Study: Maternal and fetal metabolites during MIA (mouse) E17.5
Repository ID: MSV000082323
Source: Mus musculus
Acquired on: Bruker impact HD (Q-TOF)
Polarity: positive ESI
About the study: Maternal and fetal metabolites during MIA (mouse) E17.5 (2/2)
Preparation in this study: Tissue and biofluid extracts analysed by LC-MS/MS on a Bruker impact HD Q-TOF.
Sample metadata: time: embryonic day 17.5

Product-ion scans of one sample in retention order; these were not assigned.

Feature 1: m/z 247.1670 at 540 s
124.0889	9999
125.0908	1153
163.0925	1490
172.9142	865
184.0015	1009
188.9854	529
221.1461	1250
233.1625	1394
235.8999	865
247.1642	3510

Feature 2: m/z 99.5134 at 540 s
88.0066	3547
88.1073	9999
96.0112	8388
97.0110	9677
97.1353	3547

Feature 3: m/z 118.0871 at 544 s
76.9350	1371
118.0878	9999

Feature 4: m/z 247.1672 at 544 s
107.0613	810
123.9645	540
124.0867	9999
204.1144	656
212.1478	1120
221.1482	1351
247.1682	2470

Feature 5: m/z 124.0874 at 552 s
123.0563	2719
123.0942	1300
124.0285	360
124.0893	9999
124.1488	220

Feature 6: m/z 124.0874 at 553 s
83.0723	530
124.0881	9999

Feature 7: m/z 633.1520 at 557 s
223.0611	1698
224.0642	1023
285.0102	1837
287.0060	1116
356.0762	1116
371.0993	1581
372.1113	1930
373.1029	2395
374.0966	1000
633.1561	9999

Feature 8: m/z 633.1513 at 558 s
223.0676	1166
300.0760	718
357.0635	1083
371.1019	1048
372.1096	801
373.0932	1449
374.0890	683
447.1198	1437
448.1222	624
633.1533	9999

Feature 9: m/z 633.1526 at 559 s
223.0623	518
266.9960	530
281.0539	620
299.0614	631
357.0548	541
372.1009	688
373.0954	1037
374.1040	609
631.4172	631
633.1476	9999

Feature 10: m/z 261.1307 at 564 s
125.0302	6410
142.9496	5125
165.0892	5638
203.0973	5897
203.8819	3332
218.8810	5384
230.8734	9999
237.9802	6152
239.0057	6920

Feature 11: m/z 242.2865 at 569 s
121.8356	1229
159.9408	698
192.9138	864
200.9763	764
210.8781	665
225.1845	631
228.8911	797
242.2872	9999

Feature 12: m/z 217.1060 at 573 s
133.9308	2374
192.9662	707
217.1057	9999

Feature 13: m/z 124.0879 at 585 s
115.9641	436
124.0876	9999

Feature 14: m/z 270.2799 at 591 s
137.0963	952
230.1317	2142
252.1930	1548
267.2593	1310
270.2770	9999

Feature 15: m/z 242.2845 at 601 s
85.0954	746
90.9781	552
161.0324	617
182.0973	942
196.9717	1655
200.9590	519
242.2869	9999

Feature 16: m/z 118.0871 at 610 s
115.9621	460
118.0865	9999

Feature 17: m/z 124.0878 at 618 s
116.9762	330
124.0875	9999

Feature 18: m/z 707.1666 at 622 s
223.0657	2441
225.0475	1763
300.0634	1634
301.0675	1804
357.0658	1485
360.0352	1274
371.1044	1953
373.1018	1485
432.0966	1210
707.1695	9999

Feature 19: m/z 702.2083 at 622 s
225.0450	4104
299.0594	5463
355.0697	5029
356.0701	3208
371.1016	9999
372.1025	4594
445.1212	5434
446.1233	3440
698.4476	3266
698.9516	4682

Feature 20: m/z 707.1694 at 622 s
184.0772	601
223.0667	807
301.0587	657
355.0677	775
371.0956	609
372.0970	918
373.0997	846
431.0864	791
447.1110	751
707.1716	9999

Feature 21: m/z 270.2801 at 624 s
113.0959	9999
119.0875	6664
127.0589	6365
189.9948	7877
200.1010	6969
211.0284	6060
219.1404	6664
230.8661	7273
268.2620	4847

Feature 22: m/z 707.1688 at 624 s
162.9085	1137
184.0719	3444
218.1465	1271
299.0620	1705
359.0280	1237
371.0957	1338
446.1146	1171
446.7189	1137
448.1278	1805
707.1669	9999

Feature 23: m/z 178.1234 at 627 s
91.0547	745
116.9714	1130
119.0509	1178
119.0827	505
137.9195	481
139.1220	697
178.1244	9999

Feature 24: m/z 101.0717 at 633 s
89.0016	710
98.0129	1019
101.0719	9999

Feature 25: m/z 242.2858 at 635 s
158.9296	1250
159.9923	1055
172.0806	664
197.9493	586
201.9171	859
225.1848	937
231.9120	781
242.2880	9999

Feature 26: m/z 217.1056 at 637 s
90.9786	586
133.9322	1006
135.9283	559
136.9252	586
148.0890	643
150.9303	866
152.9361	643
174.9530	1173
190.1254	503
217.1064	9999

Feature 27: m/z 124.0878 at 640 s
123.0561	1014
123.0923	2149
123.9643	365
124.0392	477
124.0878	9999

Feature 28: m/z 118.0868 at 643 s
91.0558	494
118.0862	9999

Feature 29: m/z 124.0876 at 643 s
80.0532	663
124.0864	9999

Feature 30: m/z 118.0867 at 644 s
91.9636	660
104.9432	726
118.0879	9999
